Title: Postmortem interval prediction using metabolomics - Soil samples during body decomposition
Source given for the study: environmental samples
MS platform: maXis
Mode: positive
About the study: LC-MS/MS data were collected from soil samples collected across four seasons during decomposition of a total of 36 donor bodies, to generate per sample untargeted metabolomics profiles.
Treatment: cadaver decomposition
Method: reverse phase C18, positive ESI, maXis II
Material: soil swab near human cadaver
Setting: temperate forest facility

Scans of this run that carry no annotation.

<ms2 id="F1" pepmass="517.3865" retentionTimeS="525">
<Mz>145.1023 189.1273 195.1333 211.1179 218.1293 233.0618 233.1102 234.0569 234.1180 235.1279 258.1542 411.3556 515.3465 517.3826</Mz>
<intensity>6 5 5 5 4 4 70 7 4 23 8 4 10 100</intensity>
</ms2>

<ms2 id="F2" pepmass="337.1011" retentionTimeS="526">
<Mz>86.0588 109.1006 149.0961 165.1716 177.1601 181.1893 184.1609 222.2166 251.2299 317.1996 321.3147 322.3296 335.1742 337.1035</Mz>
<intensity>1 2 2 2 1 2 2 2 1 2 4 2 3 100</intensity>
</ms2>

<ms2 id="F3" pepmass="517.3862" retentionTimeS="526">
<Mz>99.0846 158.1088 163.0969 208.0636 233.1116 234.1245 235.1329 236.1360 289.2161 391.2894 405.2994 501.4182 515.3838 517.3845</Mz>
<intensity>6 6 7 7 77 8 13 8 6 7 7 10 12 100</intensity>
</ms2>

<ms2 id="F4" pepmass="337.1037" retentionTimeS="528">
<Mz>97.1015 97.8851 100.0638 153.1161 171.1347 173.0517 181.1542 195.1738 209.1910 229.1985 303.2932 321.3042 321.3345 337.0996</Mz>
<intensity>2 1 2 1 2 2 1 1 1 1 1 1 1 100</intensity>
</ms2>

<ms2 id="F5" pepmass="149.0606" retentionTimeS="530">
<Mz>119.0759 149.0599</Mz>
<intensity>17 100</intensity>
</ms2>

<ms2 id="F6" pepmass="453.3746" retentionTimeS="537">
<Mz>123.1140 147.0889 159.1084 174.1415 203.1769 205.1744 205.1918 206.1982 261.1799 263.1537 301.1383 304.2379 329.2468 393.3359</Mz>
<intensity>100 42 41 50 84 44 69 42 41 45 45 69 45 56</intensity>
</ms2>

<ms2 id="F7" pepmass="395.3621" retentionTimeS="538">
<Mz>96.9517 97.0985 123.1201 139.1162 147.1197 159.0974 159.1148 199.1485 268.1690 290.3004 340.3050 359.2149 361.2491 393.2467</Mz>
<intensity>50 50 51 69 63 64 100 81 56 49 50 47 66 69</intensity>
</ms2>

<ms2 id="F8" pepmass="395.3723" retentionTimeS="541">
<Mz>107.0711 127.1526 131.0867 145.1043 159.0876 159.1180 173.1307 203.1830 235.1375 248.2366 253.1964 261.2594 283.2441 377.2937</Mz>
<intensity>59 59 90 70 61 58 100 59 64 65 64 69 78 63</intensity>
</ms2>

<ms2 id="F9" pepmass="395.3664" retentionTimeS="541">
<Mz>80.9474 81.0612 95.0851 131.0833 137.1281 159.1198 161.1266 177.1666 183.1199 185.1401 213.1693 241.1857 255.2038 379.4004</Mz>
<intensity>49 53 100 47 55 84 70 64 53 85 45 66 72 47</intensity>
</ms2>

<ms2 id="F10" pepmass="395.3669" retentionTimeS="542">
<Mz>81.0535 81.0696 91.0328 105.0730 108.0864 111.1144 125.1396 145.1045 149.1363 215.1876 253.1937 285.2733 287.2160 337.1025</Mz>
<intensity>55 100 59 53 75 91 56 62 95 55 56 71 55 97</intensity>
</ms2>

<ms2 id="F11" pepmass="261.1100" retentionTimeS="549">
<Mz>207.1432 243.1742 243.8885 261.1073</Mz>
<intensity>5 7 5 100</intensity>
</ms2>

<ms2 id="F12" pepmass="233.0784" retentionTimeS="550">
<Mz>233.0352 233.0760 233.1197</Mz>
<intensity>16 100 8</intensity>
</ms2>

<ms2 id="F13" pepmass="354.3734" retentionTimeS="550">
<Mz>153.1154 233.2336 300.2640 354.3736</Mz>
<intensity>4 3 3 100</intensity>
</ms2>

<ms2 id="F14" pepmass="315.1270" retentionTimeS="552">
<Mz>149.0595 173.0781 223.1665 227.1975 240.2276 257.2383 262.2047 280.2055 297.2330</Mz>
<intensity>100 23 17 15 7 23 5 17 15</intensity>
</ms2>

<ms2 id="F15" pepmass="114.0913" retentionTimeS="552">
<Mz>113.1022 114.0425 114.0630 114.0940</Mz>
<intensity>11 6 16 100</intensity>
</ms2>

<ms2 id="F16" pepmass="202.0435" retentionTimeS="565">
<Mz>161.0707 179.9561 184.1043 202.0413</Mz>
<intensity>16 15 24 100</intensity>
</ms2>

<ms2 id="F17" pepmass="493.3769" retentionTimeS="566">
<Mz>109.0973 173.0900 177.1248 206.1060 223.1377 269.1316 381.2599 381.8026 382.2647 383.2616 426.7662 475.3555 491.2462 491.3728</Mz>
<intensity>34 35 38 39 30 57 100 33 42 33 38 38 38 28</intensity>
</ms2>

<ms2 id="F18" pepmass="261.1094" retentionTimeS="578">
<Mz>149.1008 261.1089</Mz>
<intensity>8 100</intensity>
</ms2>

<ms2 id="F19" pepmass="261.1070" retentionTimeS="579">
<Mz>260.1999 261.0195 261.0436 261.1087</Mz>
<intensity>5 15 6 100</intensity>
</ms2>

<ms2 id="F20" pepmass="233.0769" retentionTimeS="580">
<Mz>150.0762</Mz>
<intensity>100</intensity>
</ms2>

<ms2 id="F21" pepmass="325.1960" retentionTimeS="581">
<Mz>261.8867 269.1292 323.1966 325.1950</Mz>
<intensity>10 11 12 100</intensity>
</ms2>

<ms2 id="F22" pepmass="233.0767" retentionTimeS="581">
<Mz>233.0747 233.1810 233.3105</Mz>
<intensity>100 18 4</intensity>
</ms2>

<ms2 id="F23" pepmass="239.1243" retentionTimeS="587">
<Mz>117.0946 133.0875 163.0721 164.0752 175.1219 182.1475</Mz>
<intensity>17 15 100 11 18 10</intensity>
</ms2>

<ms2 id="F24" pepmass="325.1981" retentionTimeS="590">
<Mz>211.1233 259.8659 259.9094 269.1382 307.8936 323.1335 323.1951 325.1947</Mz>
<intensity>3 5 15 9 6 8 7 100</intensity>
</ms2>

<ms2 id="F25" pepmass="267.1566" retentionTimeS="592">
<Mz>207.2077 244.0360 265.1617</Mz>
<intensity>79 70 100</intensity>
</ms2>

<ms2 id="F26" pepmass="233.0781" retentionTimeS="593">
<Mz>186.8961 190.8893 215.0799 233.0774</Mz>
<intensity>12 7 4 100</intensity>
</ms2>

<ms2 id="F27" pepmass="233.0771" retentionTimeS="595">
<Mz>91.0527 124.0862 148.0724 174.0562 185.8731 190.8961 233.0759</Mz>
<intensity>5 6 5 5 3 7 100</intensity>
</ms2>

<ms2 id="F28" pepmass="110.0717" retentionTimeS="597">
<Mz>98.0127 98.9502 100.0008 105.0006 106.0118 107.0134 110.0680</Mz>
<intensity>39 19 37 25 35 37 100</intensity>
</ms2>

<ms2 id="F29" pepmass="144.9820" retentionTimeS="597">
<Mz>92.9436 95.9516 103.9482 115.9317 115.9728 116.9698 117.9791 121.9664 122.9658 128.9515 132.9658 133.9740 136.9662 144.9809</Mz>
<intensity>10 11 10 10 15 15 20 78 12 13 35 24 12 100</intensity>
</ms2>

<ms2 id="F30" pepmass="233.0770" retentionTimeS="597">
<Mz>155.0755 163.1030 189.0110 197.0038 202.1912 233.0768</Mz>
<intensity>4 6 6 4 3 100</intensity>
</ms2>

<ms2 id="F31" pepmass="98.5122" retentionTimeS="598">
<Mz>79.0156 86.9908 87.0084 96.0053</Mz>
<intensity>21 52 100 41</intensity>
</ms2>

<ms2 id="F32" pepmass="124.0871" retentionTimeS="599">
<Mz>98.9472 102.9648 108.9469 113.9629 114.9443 114.9607 115.9559 116.9734 117.0895 124.0842</Mz>
<intensity>7 9 8 24 9 13 7 10 3 100</intensity>
</ms2>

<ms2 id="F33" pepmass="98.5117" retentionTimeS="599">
<Mz>90.0114 90.9458 96.0114 98.5152</Mz>
<intensity>15 11 20 100</intensity>
</ms2>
